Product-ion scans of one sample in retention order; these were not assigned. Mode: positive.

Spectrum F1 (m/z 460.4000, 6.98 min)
<pre>
> 97.0280;75
> 116.0687;79
> 135.9692;105
> 142.9500;82
> 143.0926;78
> 164.9383;71
> 192.9407;73
> 236.1477;107
> 237.1585;71
> 239.0909;82
> 260.0638;73
> 294.9794;78
> 319.1096;73
> 320.0157;89
> 337.1369;75
> 340.2318;78
> 345.2403;88
> 357.1455;96
> 389.2648;86
> 391.1692;72
> 419.1793;88
> 460.3992;999
</pre>

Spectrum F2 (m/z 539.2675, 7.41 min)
<pre>
> 107.9661;68
> 190.1046;82
> 191.0266;71
> 233.0895;92
> 279.1983;77
> 347.1935;64
> 365.1314;73
> 369.0314;73
> 371.1652;85
> 391.2403;66
> 422.3259;80
> 446.3641;70
> 451.2071;128
> 452.2168;71
> 477.2401;63
> 477.2835;72
> 478.2655;84
> 495.2754;165
> 512.7927;82
> 521.2993;77
> 522.2548;66
> 539.2650;999
</pre>

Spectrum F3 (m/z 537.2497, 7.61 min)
<pre>
> 170.9687;121
> 208.1071;106
> 227.0650;108
> 235.0873;108
> 293.1317;152
> 295.0987;119
> 299.0284;110
> 306.2557;138
> 407.1813;104
> 413.2283;119
> 423.1995;110
> 437.1761;104
> 437.2301;135
> 449.1923;104
> 459.1196;135
> 481.2528;119
> 508.2190;114
> 509.2510;269
> 510.2547;116
> 510.3056;121
> 517.1630;116
> 537.2465;999
</pre>

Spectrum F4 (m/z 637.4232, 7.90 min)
<pre>
> 80.9516;70
> 164.9345;63
> 218.9263;67
> 228.9233;64
> 265.1050;59
> 295.1611;116
> 299.0598;62
> 346.0166;60
> 363.3598;69
> 368.7946;62
> 369.2185;75
> 405.2348;62
> 424.0229;70
> 469.1843;65
> 479.2006;65
> 484.2966;81
> 544.2483;62
> 545.3606;215
> 559.2340;65
> 560.2404;106
> 619.2429;63
> 637.4234;999
</pre>

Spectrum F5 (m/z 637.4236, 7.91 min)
<pre>
> 87.9782;91
> 159.0788;88
> 175.1134;82
> 263.1537;95
> 295.1711;86
> 296.1722;121
> 309.1956;79
> 371.2302;101
> 376.2336;86
> 490.1804;95
> 497.3022;132
> 545.3605;139
> 546.3658;86
> 559.2365;370
> 560.2402;246
> 560.3364;80
> 561.2341;83
> 563.3472;85
> 583.5438;80
> 587.2144;139
> 619.2634;203
> 637.4201;999
</pre>

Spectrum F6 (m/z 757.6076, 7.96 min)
<pre>
> 116.0687;136
> 141.1164;148
> 151.1106;119
> 245.1315;119
> 281.8415;123
> 292.0743;119
> 380.3180;639
> 381.3210;136
> 398.1946;167
> 403.0167;119
> 430.7579;117
> 445.2222;117
> 454.8069;123
> 459.0475;117
> 481.1036;121
> 505.1014;142
> 528.1974;130
> 659.3860;123
> 739.5732;178
> 741.5865;125
> 755.5830;232
> 757.6072;999
</pre>

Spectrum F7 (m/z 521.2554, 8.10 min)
<pre>
> 175.0817;36
> 205.9706;42
> 225.1402;40
> 337.8927;39
> 373.2779;34
> 373.3087;32
> 385.1888;35
> 405.1263;36
> 406.2119;35
> 420.2304;97
> 421.2355;118
> 422.2479;39
> 429.2079;39
> 433.2051;106
> 448.2292;39
> 493.2575;278
> 494.2578;90
> 498.4489;34
> 503.2541;55
> 504.2413;32
> 509.8883;33
> 521.2547;999
</pre>

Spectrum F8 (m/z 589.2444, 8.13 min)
<pre>
> 121.0946;241
> 140.0697;200
> 164.9331;207
> 204.0664;248
> 216.1349;186
> 235.0172;193
> 256.8192;176
> 285.9810;196
> 291.1169;176
> 329.1727;258
> 336.7790;186
> 406.2151;220
> 444.3917;231
> 461.9307;234
> 473.3563;176
> 484.3394;214
> 490.1841;241
> 491.9901;172
> 513.2428;196
> 530.2272;300
> 533.2505;448
> 589.2457;999
</pre>

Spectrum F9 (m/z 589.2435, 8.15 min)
<pre>
> 162.9938;118
> 167.0462;146
> 173.0808;134
> 206.0765;139
> 230.1400;121
> 266.9824;114
> 280.8848;118
> 324.1400;114
> 334.2382;146
> 337.1007;125
> 369.8452;204
> 371.1653;125
> 392.7556;111
> 411.2635;123
> 423.2129;137
> 439.0200;160
> 485.2345;167
> 490.9599;111
> 530.2254;153
> 533.2507;206
> 587.5230;132
> 589.2433;999
</pre>

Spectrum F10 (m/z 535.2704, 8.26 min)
<pre>
> 351.2869;24
> 376.1833;26
> 405.2014;41
> 406.2195;28
> 420.2285;27
> 434.0690;24
> 434.2160;38
> 435.2564;71
> 447.2174;90
> 448.2711;26
> 449.2245;27
> 481.0994;24
> 506.2344;53
> 507.2782;126
> 508.2833;69
> 509.2856;29
> 515.2437;39
> 516.2455;25
> 517.2487;24
> 520.2537;30
> 533.2436;28
> 535.2700;999
</pre>

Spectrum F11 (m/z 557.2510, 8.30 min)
<pre>
> 141.0715;100
> 177.1155;94
> 193.0815;80
> 232.0556;68
> 239.1770;63
> 296.0557;70
> 337.1067;67
> 344.0151;75
> 357.1342;74
> 369.1074;65
> 382.0352;72
> 393.1807;67
> 421.9620;85
> 453.0959;90
> 485.2458;68
> 498.2271;80
> 515.2574;67
> 539.2401;130
> 539.3294;65
> 540.2253;90
> 551.9124;98
> 557.2529;999
</pre>

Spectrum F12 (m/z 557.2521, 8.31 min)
<pre>
> 117.0947;101
> 181.0471;74
> 181.0766;92
> 187.1478;77
> 262.1259;79
> 273.1003;74
> 280.8413;79
> 283.0275;76
> 283.9211;95
> 320.0193;86
> 369.3366;83
> 371.2262;76
> 400.0134;74
> 409.2620;95
> 425.2104;76
> 473.1362;76
> 483.2294;83
> 497.2849;188
> 513.2490;92
> 539.2364;108
> 539.2972;93
> 557.2510;999
</pre>

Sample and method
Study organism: Porites
Acquired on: maXis
Sample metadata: method: maXis QTOF
Project: Coral Interface Metabolomics
